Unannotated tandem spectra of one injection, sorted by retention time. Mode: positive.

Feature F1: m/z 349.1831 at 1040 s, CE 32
ProductMz,rel_int %
349.1825,100
272.9814,7
320.9587,5
200.8769,4
302.9463,3
216.8754,3
218.8886,3
80.9479,2
139.0158,1
196.9758,1
250.9671,1
232.9068,1
100.9303,1
184.0567,1
211.1586,1
63.0131,1
108.0688,1
132.8929,1

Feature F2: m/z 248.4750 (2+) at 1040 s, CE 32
ProductMz,rel_int %
159.0653,100
188.0217,96
227.4514,71
233.1525,49
147.9906,49
234.0319,44
186.0069,38
235.0161,35
189.0050,34
99.0437,31
115.0756,29
163.0378,27
216.0911,26
302.8149,25
187.9859,24
175.9814,24
161.0970,24
134.3336,24
190.0089,23
216.2919,22
193.9919,21
64.8074,21
125.9128,20
81.8022,20
80.7995,19
68.1655,17

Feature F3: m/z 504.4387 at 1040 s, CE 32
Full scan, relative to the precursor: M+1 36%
ProductMz,rel_int %
80.9480,100
489.1367,100
302.7870,99
490.1332,45
82.0847,42
147.9522,38

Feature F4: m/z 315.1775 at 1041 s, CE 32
ProductMz,rel_int %
315.1816,100
200.8897,17
217.8913,14
214.9073,12
215.9120,11
201.8923,10
268.8710,10
269.8719,10
199.8833,8
301.0592,8
260.8858,8
300.9180,8
80.9481,8
68.9441,6
105.0336,6

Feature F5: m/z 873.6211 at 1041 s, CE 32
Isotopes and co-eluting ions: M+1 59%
ProductMz,rel_int %
455.3130,100
441.2985,84
184.0732,32
80.9480,9
302.7985,7
86.0965,6
134.8761,4

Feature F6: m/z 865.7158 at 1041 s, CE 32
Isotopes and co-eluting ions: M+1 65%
ProductMz,rel_int %
184.0734,100
86.0964,8
124.9998,7

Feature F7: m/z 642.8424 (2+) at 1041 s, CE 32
ProductMz,rel_int %
264.2684,100
204.0867,51
126.0551,39
186.0763,36
138.0549,28
144.0657,26
279.0030,25
279.9990,22
265.2728,17
520.5084,16
333.0259,16
321.0229,13
919.5406,12
261.0041,11
168.0655,11
918.5521,11
381.0326,10
844.6161,10
382.0311,10
332.0267,9
282.2795,9
252.2682,8
200.9906,8
502.4963,7
260.0064,7
237.9889,7
320.0251,6
920.5372,6
399.0401,6
339.0222,6
521.5117,5
400.0407,5
280.9983,5
236.9887,5
242.9927,5
96.0443,5

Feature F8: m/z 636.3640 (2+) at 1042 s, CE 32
ProductMz,rel_int %
636.3641,100
1249.7288,55
1250.7310,32
884.6069,24
885.6025,9
722.5557,8
388.1206,5
226.0681,4
1046.6676,3
365.1012,3
347.0940,3
723.5563,2
138.8478,2
550.1726,2
406.1330,2
138.9602,1
884.2162,1
1251.7554,1
1047.6416,1
159.0771,1

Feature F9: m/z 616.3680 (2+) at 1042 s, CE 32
ProductMz,rel_int %
264.2682,100
730.2373,40
712.2277,27
388.1210,17
616.3598,16
265.2717,12
226.0684,8
731.2355,8
347.0941,7
713.2261,6
282.2790,6
365.1052,4
252.2695,3
502.4999,3
204.0869,3
550.1755,3
1028.6300,3
497.2574,2
185.0418,2

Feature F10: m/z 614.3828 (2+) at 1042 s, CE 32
ProductMz,rel_int %
264.2685,100
138.0549,48
126.0553,41
204.0863,39
520.5109,26
186.0767,25
144.0660,19
168.0666,15
265.2724,11
844.6207,11
282.2806,10
252.2675,9
502.4983,8
521.5106,7
98.0592,6
845.6117,5
96.0443,4
97.0279,3
1006.6192,3
1130.9614,3
205.0920,3
325.7268,2
143.9072,2

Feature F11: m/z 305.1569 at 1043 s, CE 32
ProductMz,rel_int %
305.1576,100
220.8838,43
218.8682,32
202.8732,24
219.8744,13
290.9619,11
201.8654,10
67.9350,10
203.8801,9
234.8990,8
51.9404,5
242.9037,5
221.8843,4
216.8884,4
230.8657,3
277.8534,3
84.9374,2
217.8607,2
232.8842,2
102.9478,2
236.8779,2
276.8529,1
272.9526,1
184.8623,1
259.8397,1
200.8556,1
248.8752,1
68.9426,1
185.8714,1
90.9762,1
118.9420,1
145.9658,1
259.1431,1
144.9582,1
220.8338,1
278.9269,1

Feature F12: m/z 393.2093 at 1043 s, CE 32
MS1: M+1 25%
ProductMz,rel_int %
393.2074,100
80.9478,3
149.0598,2
281.1740,2
302.8155,2
90.9761,2
353.1818,1

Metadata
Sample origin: Homo sapiens
Mass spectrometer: Thermo Q Exactive HF-X Orbitrap
Sample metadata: birth outcome: Not-live birth; material: seminal plasma; clinical group: normal semen quality; seminal quality: NSQ
Data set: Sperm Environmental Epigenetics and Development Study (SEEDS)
